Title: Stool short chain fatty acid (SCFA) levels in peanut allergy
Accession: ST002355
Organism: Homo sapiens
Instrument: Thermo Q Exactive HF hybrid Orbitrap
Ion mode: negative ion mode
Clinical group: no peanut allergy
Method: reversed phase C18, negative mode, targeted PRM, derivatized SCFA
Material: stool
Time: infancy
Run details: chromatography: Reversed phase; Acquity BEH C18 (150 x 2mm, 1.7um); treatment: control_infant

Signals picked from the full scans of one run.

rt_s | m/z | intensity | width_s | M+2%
326 | 272.9248 | 6.0e3 | 4 | -
326 | 256.8219 | 5.9e3 | 8 | -
327 | 195.9270 | 6.9e3 | 3 | -
327 | 260.0444 | 2.0e4 | 3 | -
327 | 235.9920 | 1.9e4 | 1 | -
327 | 179.9969 | 7.3e3 | 5 | -
327 | 372.9032 | 5.6e3 | 10 | -
327 | 287.0634 | 1.8e4 | 3 | -
327 | 292.0552 | 1.4e4 | 3 | -
327 | 207.0117 | 1.2e4 | 4 | -
327 | 194.9052 | 7.5e3 | 47 | -
327 | 220.9875 | 6.0e3 | 4 | -
327 | 351.9007 | 5.9e3 | 2 | -
327 | 316.8489 | 5.6e3 | 4 | -
328 | 429.8597 | 7.7e3 | 18 | -
328 | 191.0188 | 7.3e3 | 3 | -
328 | 235.9906 | 3.0e4 | 9 | -
328 | 320.9583 | 9.4e3 | 3 | -
328 | 253.8267 | 8.0e3 | 18 | -
328 | 341.9056 | 7.0e3 | 10 | -
328 | 411.8548 | 6.0e3 | 7 | -
328 | 257.8566 | 5.9e3 | 8 | -
328 | 248.9989 | 5.9e3 | 2 | -
328 | 368.9902 | 7.1e3 | 4 | -
328 | 301.9343 | 6.1e3 | 1 | -
328 | 362.9411 | 6.1e3 | 3 | -
328 | 172.8312 | 5.9e3 | 2 | -
328 | 368.8899 | 5.8e3 | 5 | -
329 | 207.9841 | 1.2e4 | 14 | -
329 | 182.8959 | 6.3e3 | 7 | -
329 | 240.9026 | 6.0e3 | 8 | -
329 | 200.9190 | 8.2e3 | 25 | -
329 | 204.9926 | 5.7e3 | 7 | -
329 | 170.9434 | 3.3e4 | 1 | -
329 | 355.8935 | 7.1e3 | 6 | -
329 | 152.9774 | 6.4e3 | 7 | -
329 | 178.9930 | 5.8e3 | 7 | -
329 | 227.9011 | 5.8e3 | 3 | -
330 | 182.9766 | 6.8e3 | 13 | -
330 | 161.9127 | 6.0e3 | 5 | -
330 | 217.0210 | 5.8e3 | 5 | -
330 | 248.0288 | 1.6e4 | 9 | -
330 | 332.9322 | 8.8e3 | 32 | -
330 | 173.0811 | 1.7e4 | 9 | -
330 | 228.9026 | 7.9e3 | 6 | -
330 | 353.8570 | 7.9e3 | 5 | -
330 | 218.0148 | 1.9e4 | 9 | -
330 | 324.9640 | 7.6e3 | 3 | -
331 | 181.0378 | 1.5e4 | 9 | -
331 | 304.9064 | 1.5e4 | 8 | -
331 | 217.0125 | 6.9e3 | 16 | -
331 | 306.9033 | 1.1e4 | 8 | -
331 | 174.9146 | 7.9e3 | 5 | -
331 | 193.8149 | 6.7e3 | 2 | -
331 | 283.9293 | 6.5e3 | 11 | -
331 | 187.0605 | 6.4e3 | 3 | -
331 | 280.9274 | 6.4e3 | 5 | -
331 | 278.9299 | 2.2e4 | 9 | -
331 | 191.0191 | 7.9e3 | 5 | -
332 | 333.8981 | 8.0e3 | 11 | -
332 | 369.8611 | 6.0e3 | 8 | -
332 | 172.8312 | 6.0e3 | 8 | -
332 | 180.8122 | 5.9e3 | 3 | -
332 | 207.8756 | 5.9e3 | 2 | -
332 | 397.8259 | 5.7e3 | 11 | -
332 | 178.0251 | 8.0e3 | 8 | -
332 | 326.0630 | 7.9e3 | 3 | -
332 | 359.8527 | 5.8e3 | 8 | -
332 | 248.9185 | 5.6e3 | 2 | -
332 | 314.9352 | 6.8e3 | 5 | -
332 | 358.8103 | 5.9e3 | 2 | -
333 | 164.8352 | 7.8e3 | 28 | -
333 | 202.9968 | 6.7e3 | 10 | -
333 | 334.9973 | 6.5e3 | 17 | -
333 | 161.0447 | 6.3e3 | 6 | -
333 | 168.9802 | 6.0e3 | 4 | -
333 | 279.1099 | 2.2e4 | 2 | -
333 | 393.8496 | 5.9e3 | 5 | -
333 | 461.1794 | 2.6e4 | 3 | -
333 | 179.9984 | 8.6e3 | 5 | -
333 | 319.8876 | 6.5e3 | 10 | -
333 | 174.8282 | 6.2e3 | 13 | -
333 | 191.9306 | 5.9e3 | 6 | -
333 | 211.0030 | 5.8e3 | 6 | -
334 | 301.0790 | 1.2e4 | 4 | -
334 | 344.8219 | 6.7e3 | 4 | -
334 | 240.8705 | 6.0e3 | 7 | -
334 | 252.9948 | 6.5e3 | 33 | -
334 | 282.1096 | 6.4e3 | 2 | -
334 | 274.0601 | 1.1e4 | 4 | -
334 | 225.1070 | 7.5e3 | 5 | -
334 | 252.0625 | 2.4e4 | 3 | -
334 | 374.9067 | 8.5e3 | 14 | -
334 | 492.8057 | 6.7e3 | 5 | -
335 | 235.8627 | 2.5e4 | 9 | -
335 | 165.0548 | 5.6e3 | 2 | -
335 | 174.9288 | 6.3e3 | 6 | -
335 | 191.0188 | 7.3e3 | 1 | -
335 | 362.9411 | 6.2e3 | 6 | -
335 | 213.8871 | 5.8e3 | 5 | -
336 | 348.8593 | 7.0e3 | 3 | -
336 | 227.9011 | 6.6e3 | 3 | -
337 | 369.9057 | 7.6e3 | 5 | -
337 | 336.1680 | 1.1e4 | 3 | -
337 | 304.0707 | 9.1e3 | 3 | -
337 | 257.9189 | 8.1e3 | 6 | -
337 | 353.8563 | 7.5e3 | 6 | -
337 | 204.9925 | 6.1e3 | 3 | -
338 | 331.0897 | 1.1e4 | 4 | -
338 | 336.0816 | 1.0e4 | 3 | -
338 | 414.1035 | 7.4e3 | 2 | -
338 | 191.9307 | 6.6e3 | 1 | -
338 | 250.9948 | 6.6e3 | 3 | -
339 | 166.9070 | 1.1e4 | 5 | -
339 | 187.0381 | 1.1e4 | 7 | -
339 | 180.9887 | 8.1e3 | 2 | -
339 | 184.8965 | 7.9e3 | 9 | -
339 | 166.9425 | 7.3e3 | 23 | -
339 | 169.0498 | 6.4e3 | 9 | -
339 | 296.8903 | 6.4e3 | 4 | -
339 | 411.8549 | 6.3e3 | 3 | -
339 | 155.0320 | 6.0e3 | 3 | -
339 | 183.0057 | 5.6e3 | 1 | -
339 | 207.8777 | 1.2e4 | 12 | -
339 | 207.0081 | 8.7e3 | 13 | -
339 | 367.0035 | 6.2e3 | 3 | -
340 | 200.9975 | 8.7e3 | 54 | -
340 | 248.8997 | 7.1e3 | 7 | -
340 | 362.9412 | 6.4e3 | 3 | -
340 | 194.0077 | 2.7e4 | 2 | -
340 | 236.7587 | 1.6e4 | 6 | -
340 | 180.8126 | 9.4e3 | 3 | -
340 | 294.9858 | 9.4e3 | 7 | -
340 | 273.9231 | 8.0e3 | 5 | -
340 | 206.9882 | 1.5e4 | 6 | -
340 | 253.0103 | 1.3e4 | 4 | -
340 | 251.0147 | 1.1e4 | 3 | -
340 | 150.9978 | 9.9e3 | 24 | -
340 | 276.9916 | 9.6e3 | 11 | -
340 | 353.8568 | 8.4e3 | 3 | -
340 | 259.9337 | 8.3e3 | 42 | -
341 | 267.0098 | 1.7e4 | 26 | -
341 | 281.0255 | 1.1e4 | 3 | -
341 | 237.0352 | 9.4e3 | 8 | -
341 | 363.8695 | 8.8e3 | 32 | -
341 | 246.9361 | 7.1e3 | 3 | -
341 | 271.0211 | 1.1e4 | 5 | -
341 | 159.9810 | 1.1e4 | 41 | -
341 | 452.9231 | 9.4e3 | 25 | -
341 | 185.0060 | 9.1e3 | 15 | -
341 | 288.9365 | 7.5e3 | 36 | -
341 | 218.9882 | 1.0e4 | 13 | -
341 | 235.8604 | 3.0e4 | 8 | -
341 | 185.0814 | 1.2e4 | 3 | -
341 | 349.0129 | 1.1e4 | 14 | -
342 | 221.0039 | 1.6e4 | 4 | -
342 | 296.9676 | 1.4e4 | 2 | -
342 | 222.9834 | 1.4e4 | 4 | -
342 | 174.9141 | 1.1e4 | 11 | -
342 | 410.9893 | 2.3e4 | 5 | -
342 | 300.9022 | 2.1e4 | 2 | -
342 | 170.8701 | 1.4e4 | 3 | -
342 | 323.1363 | 1.4e4 | 3 | -
343 | 393.1440 | 2.5e4 | 6 | -
343 | 190.9470 | 2.0e4 | 4 | -
343 | 254.9896 | 1.9e4 | 3 | -
343 | 235.9897 | 3.0e4 | 4 | -
343 | 452.0670 | 2.7e4 | 4 | -
343 | 288.9724 | 2.7e4 | 7 | -
343 | 309.0844 | 2.6e4 | 1 | -
343 | 399.9574 | 1.9e4 | 3 | -
343 | 162.9979 | 1.9e4 | 7 | -
343 | 196.3429 | 1.9e4 | 5 | -
343 | 336.8589 | 1.9e4 | 6 | -
343 | 197.8114 | 1.7e4 | 4 | -
343 | 403.8786 | 1.5e4 | 5 | -
343 | 153.0629 | 3.3e4 | 6 | -
343 | 297.0008 | 1.9e4 | 5 | -
343 | 340.0029 | 1.8e4 | 5 | -
344 | 261.0688 | 2.8e4 | 4 | -
344 | 291.9558 | 2.8e4 | 7 | -
344 | 193.0491 | 2.7e4 | 6 | -
344 | 432.1395 | 2.5e4 | 4 | -
344 | 333.9667 | 2.1e4 | 6 | -
344 | 234.0430 | 2.0e4 | 6 | -
344 | 228.9084 | 2.4e4 | 10 | -
344 | 407.9906 | 2.3e4 | 4 | -
344 | 166.9070 | 2.2e4 | 4 | -
344 | 236.0466 | 2.0e4 | 5 | -
344 | 312.0724 | 3.2e4 | 5 | -
344 | 423.1273 | 2.3e4 | 3 | -
344 | 176.0458 | 2.1e4 | 4 | -
344 | 173.0223 | 2.0e4 | 7 | -
344 | 181.0803 | 2.0e4 | 7 | -
344 | 150.0187 | 1.8e4 | 6 | -
344 | 178.0615 | 1.4e4 | 7 | -
345 | 421.8837 | 2.6e4 | 168 | -
345 | 164.8947 | 1.9e4 | 33 | -
345 | 297.9778 | 1.9e4 | 3 | -
345 | 449.0481 | 1.8e4 | 6 | -
